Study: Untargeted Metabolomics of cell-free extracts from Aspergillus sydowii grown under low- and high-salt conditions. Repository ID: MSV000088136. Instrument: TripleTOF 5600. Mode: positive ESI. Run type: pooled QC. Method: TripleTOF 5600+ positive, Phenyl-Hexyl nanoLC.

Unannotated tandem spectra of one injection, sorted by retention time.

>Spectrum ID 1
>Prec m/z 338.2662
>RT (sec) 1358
60.0578 / 100
60.0657 / 20
100.0733 / 26
143.0974 / 10
149.1333 / 42
227.8780 / 26
241.2880 / 13
281.0547 / 43
303.2974 / 79
303.3158 / 30
321.3023 / 46
$$$$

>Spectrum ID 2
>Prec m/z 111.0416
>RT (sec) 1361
55.0581 / 10
55.0646 / 3
69.0717 / 55
69.9959 / 3
79.0012 / 2
83.0004 / 3
83.0842 / 12
83.9974 / 7
91.0557 / 1
93.0751 / 3
111.0429 / 100
$$$$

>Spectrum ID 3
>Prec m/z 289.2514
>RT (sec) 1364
71.0855 / 3
89.0609 / 6
171.1364 / 8
191.1768 / 100
201.0849 / 3
271.2380 / 3
289.2505 / 41
$$$$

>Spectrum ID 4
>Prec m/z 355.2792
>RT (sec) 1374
73.0485 / 4
89.0614 / 1
107.0680 / 1
250.9637 / 3
263.0951 / 1
263.2370 / 1
266.1330 / 1
266.9976 / 28
268.9605 / 1
273.1298 / 1
277.1831 / 1
281.0490 / 5
281.1480 / 1
285.0096 / 2
297.0780 / 2
299.1969 / 1
299.2433 / 1
309.1992 / 1
319.2751 / 1
327.2043 / 1
337.2614 / 1
355.2787 / 100
$$$$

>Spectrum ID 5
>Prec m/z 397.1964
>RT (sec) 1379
101.0224 / 12
107.0886 / 8
119.0832 / 21
133.0640 / 33
133.0981 / 8
135.0796 / 41
143.0904 / 7
145.1014 / 8
147.1211 / 8
149.0935 / 8
157.0500 / 7
157.0993 / 11
161.0902 / 7
171.1137 / 6
199.1021 / 8
199.1147 / 10
207.1001 / 100
217.1114 / 5
237.1413 / 4
245.1089 / 4
263.1134 / 19
263.1289 / 27
297.1170 / 5
303.0239 / 5
309.2076 / 11
337.2102 / 5
351.1265 / 32
351.1549 / 10
$$$$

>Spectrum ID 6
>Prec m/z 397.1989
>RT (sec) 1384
83.0501 / 5
95.0488 / 7
101.0254 / 28
107.0888 / 3
113.0722 / 4
119.0823 / 5
119.0906 / 15
121.8918 / 6
129.0603 / 5
133.0648 / 34
133.1098 / 10
135.0789 / 51
143.0815 / 3
145.0926 / 5
149.0967 / 18
151.0797 / 3
156.0941 / 4
157.0483 / 5
157.0987 / 14
161.0936 / 14
171.1184 / 6
199.1097 / 21
207.1005 / 100
217.1250 / 4
245.1141 / 7
263.1286 / 75
309.1994 / 10
$$$$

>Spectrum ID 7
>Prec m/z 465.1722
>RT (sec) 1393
133.0856 / 4
223.0749 / 4
232.0678 / 3
245.0855 / 3
246.0944 / 3
254.9585 / 4
260.0961 / 4
261.1281 / 5
274.1233 / 5
313.0450 / 5
337.1116 / 4
344.0172 / 5
355.0962 / 6
365.1454 / 8
366.1497 / 12
378.1516 / 3
378.1744 / 4
381.0877 / 9
383.1181 / 30
385.2924 / 23
391.1633 / 5
401.1266 / 4
424.1416 / 100
432.0726 / 6
432.0872 / 4
442.1447 / 18
442.1846 / 8
448.1193 / 5
$$$$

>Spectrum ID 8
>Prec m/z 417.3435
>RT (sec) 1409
60.0581 / 100
129.0545 / 8
179.1681 / 7
185.0864 / 9
202.1046 / 2
259.1394 / 14
267.0179 / 11
301.1459 / 3
329.1220 / 3
329.3178 / 6
355.0520 / 29
355.0700 / 26
371.1766 / 3
371.2745 / 10
376.1866 / 26
394.1848 / 7
399.2626 / 7
399.3184 / 10
$$$$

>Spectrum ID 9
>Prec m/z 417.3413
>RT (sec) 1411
60.0589 / 100
133.0860 / 4
229.0603 / 15
233.7690 / 8
247.1225 / 6
266.9972 / 29
267.0192 / 3
323.0182 / 3
325.2446 / 13
335.1633 / 24
335.2421 / 10
355.0707 / 58
359.1933 / 3
367.1786 / 10
371.0941 / 14
371.1620 / 17
381.2443 / 51
394.1557 / 10
399.2179 / 18
$$$$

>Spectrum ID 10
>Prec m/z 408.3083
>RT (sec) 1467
81.0200 / 12
94.0279 / 5
95.0370 / 3
108.0391 / 2
136.0664 / 4
150.0899 / 10
164.1010 / 8
178.1202 / 12
178.1370 / 4
192.1348 / 12
206.1487 / 13
220.1739 / 4
221.1707 / 29
221.1845 / 19
236.1521 / 3
236.1644 / 3
248.1621 / 10
250.1759 / 100
266.1712 / 41
362.2996 / 17
362.3113 / 4
406.2644 / 3
406.2829 / 4
406.2964 / 2
$$$$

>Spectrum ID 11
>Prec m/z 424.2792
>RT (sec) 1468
96.9928 / 9
222.1185 / 13
222.1300 / 4
237.1474 / 77
266.1461 / 49
279.2230 / 50
295.1897 / 100
295.2207 / 21
296.2024 / 10
313.2008 / 11
378.2745 / 6
422.2473 / 6
422.2596 / 19
422.2732 / 27
$$$$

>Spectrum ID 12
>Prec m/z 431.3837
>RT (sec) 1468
79.0551 / 4
83.0861 / 22
95.0879 / 38
107.0832 / 15
131.0824 / 23
145.1059 / 18
173.1314 / 39
175.1539 / 59
193.1592 / 14
199.1968 / 21
208.1695 / 36
209.1799 / 21
211.1603 / 29
226.1801 / 100
228.1830 / 15
228.1931 / 48
228.2069 / 22
$$$$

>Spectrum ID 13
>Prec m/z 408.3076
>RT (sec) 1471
81.0201 / 5
81.0277 / 2
94.0283 / 2
136.0695 / 4
150.0909 / 5
150.1004 / 3
164.1021 / 8
178.1186 / 6
179.1268 / 5
206.1453 / 9
221.1769 / 36
222.1839 / 6
236.1615 / 6
248.1648 / 9
250.1776 / 100
250.2071 / 3
266.1697 / 40
362.2906 / 5
362.3071 / 8
406.2858 / 16
$$$$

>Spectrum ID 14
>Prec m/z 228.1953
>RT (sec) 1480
71.0574 / 2
83.0854 / 6
85.0659 / 1
95.0822 / 4
95.0902 / 2
95.0971 / 1
97.0998 / 6
109.0629 / 2
109.1000 / 5
109.1073 / 1
111.0797 / 2
113.1088 / 1
119.0875 / 2
123.0783 / 1
129.0907 / 2
133.1038 / 5
135.1152 / 1
137.0887 / 1
137.0984 / 2
147.1177 / 6
151.1067 / 3
165.1641 / 3
175.1469 / 32
183.0710 / 1
187.0293 / 4
193.1588 / 48
211.1684 / 38
228.1930 / 100
$$$$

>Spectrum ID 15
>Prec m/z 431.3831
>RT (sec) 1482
71.0526 / 6
81.0694 / 5
95.0878 / 35
97.1038 / 5
111.0803 / 8
115.0783 / 15
121.1047 / 48
133.0949 / 33
135.1217 / 8
163.1413 / 9
163.1550 / 39
173.1309 / 24
175.1453 / 100
181.1613 / 24
193.1504 / 15
193.1665 / 20
198.1798 / 10
210.1826 / 5
211.1589 / 84
227.1646 / 16
227.1766 / 16
228.1957 / 73
326.9619 / 59
332.3154 / 13
342.0247 / 27
413.0845 / 51
$$$$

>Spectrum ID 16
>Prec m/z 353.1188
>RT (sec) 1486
88.0211 / 4
116.0529 / 23
148.0247 / 3
172.1148 / 100
204.0854 / 31
$$$$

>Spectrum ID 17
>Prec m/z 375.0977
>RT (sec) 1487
73.0479 / 4
113.0583 / 5
116.0567 / 3
171.0131 / 29
172.1157 / 35
227.0761 / 100
268.9949 / 11
269.9879 / 7
270.9997 / 23
357.0700 / 5
359.0339 / 5
359.0617 / 53
$$$$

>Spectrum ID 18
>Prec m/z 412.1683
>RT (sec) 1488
60.0583 / 100
172.1154 / 22
279.2035 / 6
279.2114 / 9
279.2244 / 25
295.1970 / 35
297.2300 / 10
344.1289 / 14
371.1483 / 39
371.1682 / 46
371.1891 / 7
$$$$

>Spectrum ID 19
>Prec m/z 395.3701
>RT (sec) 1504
60.0571 / 60
123.1168 / 8
137.1301 / 5
139.0072 / 11
170.9888 / 9
181.0523 / 19
185.0130 / 9
187.0353 / 25
295.1899 / 48
296.2008 / 16
313.1587 / 100
313.1786 / 37
377.1254 / 18
395.3660 / 5
$$$$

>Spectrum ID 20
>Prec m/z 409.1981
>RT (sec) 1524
57.0728 / 6
100.0703 / 17
100.0785 / 34
156.1324 / 100
156.1428 / 39
$$$$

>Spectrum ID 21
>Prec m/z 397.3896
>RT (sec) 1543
60.0585 / 31
149.1336 / 4
151.1575 / 4
170.1564 / 4
209.1906 / 3
212.1965 / 4
226.2156 / 4
303.3061 / 14
304.3020 / 4
315.1580 / 4
315.1766 / 2
321.3156 / 28
322.3113 / 4
323.2070 / 4
329.2437 / 3
338.3399 / 100
339.3398 / 16
339.3685 / 3
$$$$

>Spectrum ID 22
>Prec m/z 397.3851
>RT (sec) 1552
60.0580 / 21
109.1022 / 2
149.1340 / 2
254.2480 / 4
303.3023 / 15
304.3158 / 6
315.1601 / 2
321.3166 / 26
322.3133 / 5
329.2448 / 4
338.3414 / 100
339.3453 / 26
$$$$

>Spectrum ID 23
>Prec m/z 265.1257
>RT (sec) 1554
97.0999 / 5
105.0329 / 4
115.0587 / 4
119.0880 / 5
135.0647 / 6
141.0033 / 5
145.0658 / 4
149.0238 / 13
171.0854 / 3
173.0106 / 11
175.1123 / 19
177.0878 / 12
179.0508 / 6
195.1212 / 3
205.0695 / 6
207.0822 / 5
207.1738 / 3
217.1408 / 100
218.9467 / 4
219.0456 / 29
219.1579 / 85
224.1767 / 3
245.1737 / 22
247.0945 / 3
247.1180 / 8
247.1814 / 18
247.1948 / 10
247.2473 / 5
$$$$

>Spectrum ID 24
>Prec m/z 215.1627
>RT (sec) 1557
71.0547 / 5
81.0719 / 3
83.0930 / 3
89.0597 / 4
98.9793 / 7
109.0990 / 18
127.0000 / 6
127.0172 / 3
127.1111 / 100
129.0061 / 2
142.0073 / 11
155.1091 / 7
157.0202 / 10
157.0320 / 9
157.1199 / 7
158.0309 / 4
159.0273 / 7
159.0405 / 5
159.1066 / 2
161.1024 / 5
169.0266 / 5
169.0605 / 4
175.0460 / 5
180.0710 / 3
197.1166 / 3
197.1438 / 8
197.1641 / 7
215.1620 / 74
$$$$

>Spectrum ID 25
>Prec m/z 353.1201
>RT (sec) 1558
57.0729 / 3
109.0997 / 4
116.0524 / 31
129.0690 / 2
130.0679 / 2
148.0257 / 2
172.1138 / 100
175.1151 / 5
204.0812 / 33
204.0971 / 9
289.0530 / 5
295.1789 / 6
295.1971 / 5
297.1395 / 5
335.2434 / 17
353.1236 / 3
$$$$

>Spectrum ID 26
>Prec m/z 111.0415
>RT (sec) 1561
55.0572 / 16
57.0729 / 3
69.0735 / 86
93.0660 / 10
111.0451 / 100
$$$$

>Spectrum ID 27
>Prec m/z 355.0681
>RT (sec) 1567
73.0474 / 4
172.1155 / 5
174.1162 / 1
204.0826 / 2
206.0894 / 1
254.8738 / 1
258.8551 / 1
258.8734 / 1
266.9974 / 34
267.0322 / 1
268.9796 / 1
271.2542 / 1
272.8902 / 3
281.0421 / 2
281.0533 / 1
281.0681 / 1
285.0106 / 3
295.8538 / 1
303.3138 / 1
321.3214 / 3
327.1856 / 2
337.2038 / 1
338.3351 / 5
338.3544 / 2
339.0366 / 2
355.0699 / 100
$$$$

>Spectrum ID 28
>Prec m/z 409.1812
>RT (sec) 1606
57.0727 / 3
116.0530 / 21
172.1142 / 100
204.0851 / 26
$$$$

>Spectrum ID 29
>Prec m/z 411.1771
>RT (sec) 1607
57.0731 / 2
116.0513 / 13
118.0482 / 3
130.0654 / 3
172.1160 / 100
173.1183 / 12
174.1123 / 35
174.1289 / 5
204.0793 / 17
205.0936 / 4
206.0743 / 8
206.0852 / 17
295.1839 / 6
323.2201 / 13
323.2444 / 9
324.2286 / 4
347.0581 / 6
366.3763 / 5
$$$$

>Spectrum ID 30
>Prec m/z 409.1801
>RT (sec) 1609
57.0735 / 3
116.0532 / 17
172.1145 / 100
204.0871 / 29
$$$$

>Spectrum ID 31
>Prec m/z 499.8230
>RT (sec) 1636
273.7981 / 5
274.8029 / 5
289.8031 / 6
318.7728 / 10
318.7898 / 46
318.8142 / 8
323.2275 / 8
363.7812 / 100
363.8080 / 37
379.7755 / 11
379.7925 / 5
408.7730 / 21
408.7945 / 86
442.2888 / 4
453.7510 / 4
453.7798 / 50
453.8144 / 6
453.8324 / 6
$$$$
